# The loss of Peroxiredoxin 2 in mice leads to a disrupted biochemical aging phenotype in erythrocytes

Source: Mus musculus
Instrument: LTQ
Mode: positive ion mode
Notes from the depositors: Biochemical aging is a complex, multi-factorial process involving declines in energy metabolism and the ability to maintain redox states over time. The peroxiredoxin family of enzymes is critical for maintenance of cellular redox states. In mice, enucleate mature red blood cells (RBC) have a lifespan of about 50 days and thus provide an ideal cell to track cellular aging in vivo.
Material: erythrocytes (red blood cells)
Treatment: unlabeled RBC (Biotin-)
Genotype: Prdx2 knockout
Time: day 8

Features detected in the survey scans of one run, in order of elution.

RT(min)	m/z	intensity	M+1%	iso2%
0.11	411.0	1.2e4	-	-
0.36	411.5	1.6e4	-	-
0.42	394.4	2.9e4	-	-
0.53	150.2	5.0e4	-	-
0.53	370.8	1.4e4	-	-
0.53	216.3	1.1e4	-	-
0.54	234.1	5.1e4	-	-
0.54	136.3	4.0e4	-	-
0.54	138.1	4.0e4	-	-
0.54	124.0	6.6e4	-	-
0.54	166.1	6.4e4	-	-
0.54	149.0	5.8e4	-	-
0.54	179.0	3.4e4	-	-
0.54	299.2	2.1e4	-	-
0.54	104.3	1.6e4	-	-
0.55	139.0	6.0e4	-	-
0.55	235.1	2.0e4	-	-
0.56	120.1	2.9e4	-	-
0.56	106.1	2.6e4	-	-
0.57	215.1	1.8e4	-	-
0.58	129.1	2.1e4	-	-
0.58	305.0	1.8e4	23	-
0.59	239.1	2.1e4	-	-
0.59	221.1	2.1e4	-	-
0.59	288.9	2.0e4	25	-
0.59	356.8	1.7e4	-	-
0.59	340.9	1.3e4	-	-
0.59	440.7	1.2e4	-	-
0.59	145.1	2.6e4	-	-
0.59	237.0	1.9e4	-	-
0.59	372.8	1.8e4	22	-
0.59	508.7	1.3e4	-	-
0.60	430.8	4.9e4	-	-
0.60	566.7	1.9e4	20	-
0.61	794.1	1.5e4	-	-
0.62	298.2	7.0e4	-	-
0.62	344.8	5.3e4	-	-
0.62	752.5	4.0e4	-	-
0.62	615.6	3.0e4	-	-
0.62	820.6	2.2e4	62	-
0.62	936.5	2.2e4	-	-
0.62	878.6	1.4e4	-	-
0.62	335.4	1.2e4	-	-
0.62	935.6	1.2e4	-	-
0.62	818.5	8.4e4	-	-
0.62	564.6	8.0e4	-	-
0.62	546.0	3.6e4	-	-
0.62	740.7	3.4e4	69	-
0.62	718.6	3.2e4	-	-
0.62	884.4	2.5e4	-	-
0.62	792.6	2.1e4	49	-
0.62	987.4	1.7e4	57	-
0.62	892.5	1.5e4	-	-
0.62	943.7	1.4e4	-	-
0.62	843.7	1.4e4	62	-
0.63	514.7	9.2e4	-	-
0.63	648.5	8.3e4	-	-
0.63	834.5	8.2e4	-	-
0.63	616.5	6.4e4	33	-
0.63	700.5	5.8e4	-	-
0.63	716.5	5.6e4	50	-
0.63	650.6	5.3e4	39	-
0.63	868.5	5.2e4	-	-
0.63	902.4	5.2e4	31	-
0.63	732.5	4.8e4	46	-
0.63	800.5	4.6e4	78	-
0.63	798.4	4.5e4	62	-
0.63	886.5	4.5e4	-	-
0.63	442.7	3.9e4	-	-
0.63	786.5	2.5e4	18	-
0.63	680.5	2.4e4	-	-
0.63	870.7	2.3e4	-	-
0.63	894.7	2.1e4	-	-
0.63	900.5	2.1e4	-	-
0.63	776.7	2.0e4	-	-
0.63	395.7	2.0e4	-	-
0.63	953.5	1.9e4	90	-
0.63	928.6	1.8e4	-	-
0.63	926.7	1.5e4	-	-
0.63	624.4	1.4e4	-	-
0.64	125.0	8.8e4	-	-
0.64	632.5	8.6e4	36	28
0.64	866.4	8.4e4	-	-
0.64	734.5	7.8e4	27	18
0.64	548.6	7.6e4	17	-
0.64	510.6	7.1e4	22	-
0.64	582.7	6.9e4	40	17
0.64	802.6	6.5e4	26	-
0.64	276.9	6.4e4	-	-
0.64	730.5	6.2e4	-	-
0.64	784.5	5.9e4	-	-
0.64	290.9	5.8e4	-	-
0.64	580.5	5.6e4	-	-
0.64	816.4	5.2e4	50	-
0.64	512.6	4.8e4	37	-
0.64	918.4	4.6e4	-	-
0.64	664.5	4.5e4	-	-
0.64	662.5	4.4e4	-	-
0.64	697.8	4.1e4	-	-
0.64	665.7	3.8e4	-	-
